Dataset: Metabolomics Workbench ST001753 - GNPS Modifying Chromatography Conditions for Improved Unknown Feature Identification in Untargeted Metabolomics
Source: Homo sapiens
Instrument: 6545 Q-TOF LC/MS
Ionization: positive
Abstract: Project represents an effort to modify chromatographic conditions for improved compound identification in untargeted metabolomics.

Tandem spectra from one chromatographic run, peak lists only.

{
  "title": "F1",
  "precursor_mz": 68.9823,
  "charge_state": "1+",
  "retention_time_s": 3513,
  "mass_to_charge": [42.0341, 41.0385],
  "ab": [100, 31]
}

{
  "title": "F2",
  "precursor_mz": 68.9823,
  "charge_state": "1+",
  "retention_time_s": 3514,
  "mass_to_charge": [42.0340, 41.0389, 41.0017, 40.9873],
  "ab": [100, 85, 5, 27]
}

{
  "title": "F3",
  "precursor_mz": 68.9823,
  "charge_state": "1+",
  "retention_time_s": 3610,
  "mass_to_charge": [42.0350],
  "ab": [100]
}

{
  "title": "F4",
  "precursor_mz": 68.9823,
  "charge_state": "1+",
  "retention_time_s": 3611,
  "mass_to_charge": [53.0386, 42.0331],
  "ab": [100, 60]
}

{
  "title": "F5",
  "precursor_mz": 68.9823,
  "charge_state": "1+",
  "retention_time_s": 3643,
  "mass_to_charge": [42.2559, 42.0344, 41.0381],
  "ab": [31, 100, 46]
}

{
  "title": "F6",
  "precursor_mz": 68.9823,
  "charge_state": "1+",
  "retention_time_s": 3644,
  "mass_to_charge": [42.0579, 42.0340, 41.0396],
  "ab": [5, 100, 73]
}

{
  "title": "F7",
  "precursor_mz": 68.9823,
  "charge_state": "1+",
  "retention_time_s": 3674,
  "mass_to_charge": [42.0332, 41.0111, 40.9879],
  "ab": [64, 5, 100]
}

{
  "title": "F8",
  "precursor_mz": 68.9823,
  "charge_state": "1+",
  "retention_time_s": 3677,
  "mass_to_charge": [42.0601, 42.0342, 41.0364],
  "ab": [3, 100, 9]
}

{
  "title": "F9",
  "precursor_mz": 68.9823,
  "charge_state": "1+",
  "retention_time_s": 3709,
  "mass_to_charge": [42.0600, 42.0347],
  "ab": [4, 100]
}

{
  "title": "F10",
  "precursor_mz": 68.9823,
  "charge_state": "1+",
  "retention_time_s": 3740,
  "mass_to_charge": [67.0146, 52.0181, 42.0334, 41.0150, 40.9874],
  "ab": [6, 8, 48, 4, 100]
}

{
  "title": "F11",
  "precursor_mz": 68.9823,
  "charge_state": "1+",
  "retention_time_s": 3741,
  "mass_to_charge": [42.0340, 41.1552, 41.0384, 40.9867],
  "ab": [100, 4, 16, 5]
}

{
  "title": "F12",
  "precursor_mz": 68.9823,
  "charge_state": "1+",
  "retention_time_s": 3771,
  "mass_to_charge": [42.0346],
  "ab": [100]
}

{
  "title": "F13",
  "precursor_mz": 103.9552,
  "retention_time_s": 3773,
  "mass_to_charge": [78.0484, 51.0221, 45.0465, 45.0330],
  "ab": [100, 30, 9, 44]
}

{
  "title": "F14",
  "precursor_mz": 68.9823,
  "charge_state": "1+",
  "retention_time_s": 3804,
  "mass_to_charge": [42.0600, 42.0335, 41.0623, 41.0387],
  "ab": [4, 100, 5, 61]
}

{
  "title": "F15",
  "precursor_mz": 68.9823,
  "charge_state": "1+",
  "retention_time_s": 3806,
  "mass_to_charge": [42.0341, 41.0375],
  "ab": [100, 23]
}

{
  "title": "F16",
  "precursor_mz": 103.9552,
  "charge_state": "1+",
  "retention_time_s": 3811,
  "mass_to_charge": [58.0668, 56.8926, 45.0587, 45.0339],
  "ab": [68, 7, 100, 92]
}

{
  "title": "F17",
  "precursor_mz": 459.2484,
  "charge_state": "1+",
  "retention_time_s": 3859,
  "mass_to_charge": [442.7925, 441.7933, 371.8588, 367.7874, 358.2784, 283.1045, 270.1353, 269.1040, 135.0820, 134.0994, 119.0856, 89.0619, 45.0452],
  "ab": [6, 2, 3, 10, 5, 6, 5, 9, 24, 8, 29, 29, 100]
}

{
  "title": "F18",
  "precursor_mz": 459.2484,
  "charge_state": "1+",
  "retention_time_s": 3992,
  "mass_to_charge": [389.9677, 385.2080, 369.0434, 361.0102, 173.0949, 134.0853, 123.0390, 119.0834, 107.0835, 95.0491, 84.0462, 45.0455],
  "ab": [4, 6, 5, 3, 3, 5, 3, 33, 5, 6, 10, 100]
}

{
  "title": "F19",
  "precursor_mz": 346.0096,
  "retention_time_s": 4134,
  "mass_to_charge": [302.0318, 300.1635, 298.3105, 273.0312, 258.0262, 243.0045, 229.9938, 214.9893, 212.0221, 201.9973, 199.0550, 199.0135, 197.0356, 187.0530, 186.0648, 183.9861, 173.0367, 171.0185, 170.0160, 168.0319, 141.0077, 129.0111, 128.0144, 116.0685, 113.0988, 112.9908, 112.1005, 70.0666],
  "ab": [22, 16, 20, 14, 63, 79, 12, 13, 56, 16, 9, 50, 32, 28, 12, 17, 10, 11, 10, 24, 16, 11, 29, 14, 12, 17, 100, 23]
}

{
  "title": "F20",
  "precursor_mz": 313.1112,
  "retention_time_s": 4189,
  "mass_to_charge": [313.1104, 267.0957, 261.2254, 256.1111, 256.0850, 255.1070, 237.1781, 232.1759, 230.1344, 226.8704, 196.0652, 190.0886, 181.0825, 180.1127, 154.0112, 149.0570, 149.0204, 137.1046, 137.0316, 129.0977, 129.0542, 127.1218, 99.0421, 91.0524, 45.0451],
  "ab": [100, 1, 2, 4, 4, 26, 2, 2, 8, 1, 8, 4, 7, 4, 4, 1, 11, 3, 1, 1, 12, 2, 1, 1, 4]
}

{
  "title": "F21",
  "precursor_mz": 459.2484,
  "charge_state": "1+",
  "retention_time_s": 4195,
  "mass_to_charge": [459.2551, 441.8042, 418.9462, 362.0155, 361.0143, 360.9370, 281.1398, 219.0903, 135.0783, 127.0366, 119.0856, 111.0032, 97.0621, 71.0858, 45.0452],
  "ab": [4, 7, 4, 8, 22, 6, 2, 4, 2, 6, 14, 4, 6, 3, 100]
}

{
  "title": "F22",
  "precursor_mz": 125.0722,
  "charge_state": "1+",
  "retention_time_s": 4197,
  "mass_to_charge": [125.0691, 107.0608, 84.0623, 84.0459, 43.0369, 43.0198, 42.0578, 42.0338],
  "ab": [53, 6, 38, 54, 26, 43, 3, 100]
}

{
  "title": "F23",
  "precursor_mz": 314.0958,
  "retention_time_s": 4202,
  "mass_to_charge": [314.0967, 286.1318, 272.1332, 270.1960, 270.1495, 270.1015, 256.2359, 256.1032, 256.0899, 255.1208, 254.0722, 225.2009, 195.0720, 191.0753, 184.0680, 182.0871, 182.0427, 181.1870, 163.1039, 163.0722, 160.0604, 115.0864],
  "ab": [100, 7, 1, 6, 1, 2, 2, 14, 15, 4, 5, 3, 9, 4, 13, 3, 16, 2, 1, 7, 8, 8]
}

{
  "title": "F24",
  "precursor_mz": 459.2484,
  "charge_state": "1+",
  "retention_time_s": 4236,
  "mass_to_charge": [441.9680, 415.2074, 387.1142, 362.0223, 361.0148, 244.1705, 135.0817, 93.0679, 91.0521, 46.0461, 45.0454],
  "ab": [4, 3, 7, 4, 15, 3, 9, 3, 4, 8, 100]
}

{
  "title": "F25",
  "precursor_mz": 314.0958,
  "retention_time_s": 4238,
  "mass_to_charge": [314.0937, 270.1017, 257.0732, 256.2488, 256.0981, 254.0903, 252.0897, 243.1018, 239.0667, 225.0787, 207.0672, 198.0658, 183.0638, 182.0973, 182.0416, 168.0212, 161.1311, 156.0225, 138.0517, 137.1030, 136.0359, 114.0510, 109.0708, 89.0594, 80.0479],
  "ab": [100, 5, 3, 1, 1, 3, 2, 1, 1, 4, 4, 4, 2, 2, 12, 1, 3, 7, 5, 4, 3, 2, 2, 6, 4]
}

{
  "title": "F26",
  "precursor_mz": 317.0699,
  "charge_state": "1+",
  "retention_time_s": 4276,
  "mass_to_charge": [299.2615, 299.1237, 299.0435, 272.0450, 271.2766, 271.0496, 259.0767, 255.0656, 254.1531, 243.0540, 227.0657, 213.0441, 211.0737, 209.0391, 202.0288, 199.0654, 184.0453, 182.0381, 174.0306, 169.0514, 167.0857, 159.1141, 156.0194, 141.0873, 139.0518, 137.1061, 43.0180],
  "ab": [3, 4, 26, 3, 4, 100, 9, 3, 3, 10, 3, 34, 6, 5, 3, 2, 5, 6, 4, 7, 3, 4, 3, 2, 3, 5, 6]
}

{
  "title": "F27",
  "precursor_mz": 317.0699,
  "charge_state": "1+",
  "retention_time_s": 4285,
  "mass_to_charge": [299.0503, 273.0692, 271.0506, 271.0197, 259.0794, 258.0739, 257.0792, 257.0383, 255.0604, 243.0521, 229.0847, 227.0656, 213.0452, 211.0743, 196.0246, 184.0468, 182.0396, 169.0559, 167.1114, 167.0827, 162.0513, 161.8545, 157.0279, 138.1069, 125.0750, 88.0757],
  "ab": [18, 5, 100, 13, 5, 10, 3, 9, 11, 6, 5, 15, 27, 30, 3, 18, 16, 20, 2, 12, 11, 3, 6, 12, 5, 11]
}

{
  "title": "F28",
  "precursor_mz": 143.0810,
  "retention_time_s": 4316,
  "mass_to_charge": [143.0798, 98.0826, 98.0579, 97.0759, 83.0565, 82.0523, 72.0431, 70.0638, 58.0647, 58.0279, 56.0499, 44.0496, 43.0418, 42.0342],
  "ab": [78, 27, 6, 35, 10, 28, 23, 13, 44, 23, 100, 6, 55, 36]
}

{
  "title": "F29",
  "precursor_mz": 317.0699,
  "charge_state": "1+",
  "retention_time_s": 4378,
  "mass_to_charge": [299.0448, 273.0894, 273.0731, 272.0497, 271.0490, 259.1709, 259.0695, 257.0288, 256.0533, 243.0579, 227.0591, 213.0464, 199.1090, 171.0297, 169.0563, 157.0930, 149.0938, 115.1250, 106.0851, 98.0200, 71.0837, 45.0441, 40.9621],
  "ab": [66, 6, 10, 3, 100, 12, 9, 2, 13, 11, 14, 27, 5, 3, 19, 9, 8, 11, 13, 13, 8, 21, 8]
}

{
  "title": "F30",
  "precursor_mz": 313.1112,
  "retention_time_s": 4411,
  "mass_to_charge": [313.1121, 296.2276, 271.1649, 268.0840, 258.0446, 257.9051, 256.0870, 255.1082, 254.0769, 225.0836, 223.1186, 209.0981, 205.1056, 201.0815, 198.0828, 182.0375, 181.0571, 164.0607, 157.0927, 154.0584, 153.0497, 152.0396, 149.0231, 138.0519, 130.0473, 124.0356, 109.0379, 91.0532],
  "ab": [100, 4, 3, 1, 1, 1, 4, 18, 1, 3, 2, 7, 1, 2, 6, 3, 3, 1, 2, 3, 3, 2, 6, 13, 4, 1, 10, 5]
}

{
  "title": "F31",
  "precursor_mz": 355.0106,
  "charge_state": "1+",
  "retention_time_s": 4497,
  "mass_to_charge": [355.0090, 309.0031, 294.9877, 293.0028, 268.9728, 265.9772, 265.0119, 262.9956, 250.9987, 249.0135, 248.9849, 247.0877, 238.9975, 230.0831, 227.0580, 201.0871, 195.9561, 169.0280, 160.0569, 151.0730, 143.0782, 100.1088, 95.0452, 86.0222, 85.1000, 84.0472, 83.0836, 74.0667],
  "ab": [100, 68, 83, 10, 5, 6, 17, 5, 22, 5, 8, 55, 6, 6, 16, 26, 14, 5, 11, 14, 11, 12, 7, 5, 14, 11, 9, 13]
}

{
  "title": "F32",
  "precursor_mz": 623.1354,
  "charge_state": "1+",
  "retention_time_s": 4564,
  "mass_to_charge": [623.1364, 332.0482, 331.0440, 287.0521],
  "ab": [49, 7, 100, 7]
}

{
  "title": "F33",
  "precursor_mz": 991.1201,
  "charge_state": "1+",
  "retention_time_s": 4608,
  "mass_to_charge": [991.1188, 988.7382, 894.3729, 845.5707, 845.0783, 845.0138, 702.0648, 700.0262, 699.0288, 698.9616, 698.9294, 655.0313, 553.1852, 294.0946, 293.0944],
  "ab": [100, 2, 2, 8, 21, 3, 3, 10, 65, 3, 2, 6, 2, 6, 25]
}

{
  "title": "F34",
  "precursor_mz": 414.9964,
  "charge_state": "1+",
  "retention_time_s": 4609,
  "mass_to_charge": [414.9964, 369.9925, 368.9905, 326.0043, 325.0006, 308.9707, 306.9954, 281.0114, 278.9955, 269.9599, 264.9756, 119.0849],
  "ab": [34, 8, 100, 2, 29, 14, 3, 28, 4, 2, 2, 15]
}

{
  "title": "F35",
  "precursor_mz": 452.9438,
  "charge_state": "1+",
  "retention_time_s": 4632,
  "mass_to_charge": [452.9429, 430.9508, 422.9349, 408.9472, 408.4424, 401.9366, 399.9456, 384.9546, 377.9342, 368.9241, 368.2020, 367.9462, 366.9419, 342.9416, 337.9156, 337.6716, 324.9296, 322.9495, 320.9103, 242.9416, 239.1469, 226.2109, 207.1338, 177.8773, 133.0855, 89.0612, 64.0017, 45.0343],
  "ab": [100, 1, 1, 1, 2, 2, 1, 1, 1, 1, 1, 1, 16, 2, 1, 1, 5, 1, 1, 1, 1, 1, 1, 1, 1, 3, 1, 1]
}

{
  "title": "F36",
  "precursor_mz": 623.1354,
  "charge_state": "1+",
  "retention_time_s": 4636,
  "mass_to_charge": [623.1355, 582.8993, 332.0453, 331.0435, 287.0558, 225.0530, 184.0714],
  "ab": [40, 2, 7, 100, 13, 4, 3]
}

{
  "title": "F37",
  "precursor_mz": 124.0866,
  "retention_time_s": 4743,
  "mass_to_charge": [124.0852, 107.0601, 106.0660, 83.0606, 42.0345],
  "ab": [100, 25, 10, 78, 83]
}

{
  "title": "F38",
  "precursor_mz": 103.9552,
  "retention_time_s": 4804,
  "mass_to_charge": [60.0795, 51.0224, 44.0497],
  "ab": [24, 30, 100]
}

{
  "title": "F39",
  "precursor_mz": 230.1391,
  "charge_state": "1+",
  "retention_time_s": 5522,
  "mass_to_charge": [230.1387, 156.8889, 149.1193, 149.0817, 124.0847, 112.8991, 111.0822, 107.1041, 107.0606, 44.0731, 44.0500],
  "ab": [100, 37, 2, 32, 44, 9, 24, 1, 39, 1, 24]
}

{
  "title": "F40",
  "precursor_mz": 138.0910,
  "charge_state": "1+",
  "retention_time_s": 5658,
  "mass_to_charge": [138.0897, 121.0886, 95.0720, 94.0643, 69.0696, 55.0545],
  "ab": [100, 19, 53, 31, 21, 32]
}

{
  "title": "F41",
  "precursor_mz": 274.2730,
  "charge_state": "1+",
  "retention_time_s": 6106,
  "mass_to_charge": [274.2705, 256.2636, 230.2470, 88.0774, 71.0858, 57.0697],
  "ab": [100, 21, 13, 5, 12, 26]
}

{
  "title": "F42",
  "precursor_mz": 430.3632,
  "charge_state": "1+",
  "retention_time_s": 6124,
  "mass_to_charge": [393.1854, 312.2956, 232.2504, 226.8882, 185.1483, 117.0893, 45.0453],
  "ab": [19, 4, 2, 2, 9, 11, 100]
}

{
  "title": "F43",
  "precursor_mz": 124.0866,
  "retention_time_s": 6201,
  "mass_to_charge": [124.0847, 83.0605, 82.0611, 42.0340],
  "ab": [100, 37, 5, 21]
}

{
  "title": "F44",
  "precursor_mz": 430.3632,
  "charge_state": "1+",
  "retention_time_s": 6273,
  "mass_to_charge": [185.1517, 45.0457],
  "ab": [2, 100]
}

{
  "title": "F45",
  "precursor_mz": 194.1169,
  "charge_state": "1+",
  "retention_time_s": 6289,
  "mass_to_charge": [194.1167, 148.1063, 135.0423, 107.0552, 81.9604, 58.0655],
  "ab": [29, 10, 100, 9, 4, 74]
}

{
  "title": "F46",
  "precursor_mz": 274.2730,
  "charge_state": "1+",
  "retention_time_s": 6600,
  "mass_to_charge": [274.2711, 256.2662, 256.2160, 165.8737, 161.0946, 106.0886, 57.0708],
  "ab": [100, 12, 3, 5, 17, 15, 15]
}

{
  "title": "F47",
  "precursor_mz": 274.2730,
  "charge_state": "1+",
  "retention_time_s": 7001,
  "mass_to_charge": [274.2704, 256.2553, 230.2477, 106.0852, 70.0647, 57.0693],
  "ab": [100, 5, 14, 12, 10, 8]
}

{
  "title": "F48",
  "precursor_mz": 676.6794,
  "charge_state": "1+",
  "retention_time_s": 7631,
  "mass_to_charge": [340.3562, 339.3432, 338.3412, 338.2914, 322.3189, 321.3136, 305.3082, 304.3062, 303.2997, 268.2645, 254.2496, 226.2162, 199.1881, 142.1215, 139.1487, 122.1017, 95.0845, 83.0838],
  "ab": [8, 99, 100, 2, 14, 12, 2, 7, 6, 3, 3, 4, 3, 3, 2, 2, 2, 3]
}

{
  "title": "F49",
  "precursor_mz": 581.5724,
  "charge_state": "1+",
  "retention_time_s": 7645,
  "mass_to_charge": [564.5706, 538.5349, 537.5326, 517.4849, 420.1736, 326.2937, 299.8752, 299.3023, 298.6785, 283.2758, 282.2906, 281.2952, 109.0979, 102.0553, 84.0898, 83.0833, 45.0448, 43.0174],
  "ab": [5, 35, 100, 2, 4, 4, 3, 11, 3, 3, 12, 36, 4, 6, 7, 8, 48, 4]
}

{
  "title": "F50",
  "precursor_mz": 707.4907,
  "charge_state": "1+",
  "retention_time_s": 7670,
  "mass_to_charge": [707.4934, 691.6708, 690.5860, 663.4580, 659.6113, 635.9033, 556.2542, 518.8348, 502.2883, 462.1702, 384.3206, 367.3557, 365.3758, 184.0757, 121.1044, 109.1018, 45.0453],
  "ab": [26, 3, 2, 4, 3, 9, 2, 4, 3, 3, 3, 6, 3, 13, 4, 10, 100]
}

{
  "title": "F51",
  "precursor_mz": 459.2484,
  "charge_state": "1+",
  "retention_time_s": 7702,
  "mass_to_charge": [441.1037, 415.2167, 413.0148, 386.1838, 357.9884, 347.1692, 281.1414, 214.1430, 123.0404, 119.0867, 107.0839, 45.0455, 43.0543],
  "ab": [9, 4, 7, 3, 5, 3, 2, 7, 11, 9, 4, 100, 13]
}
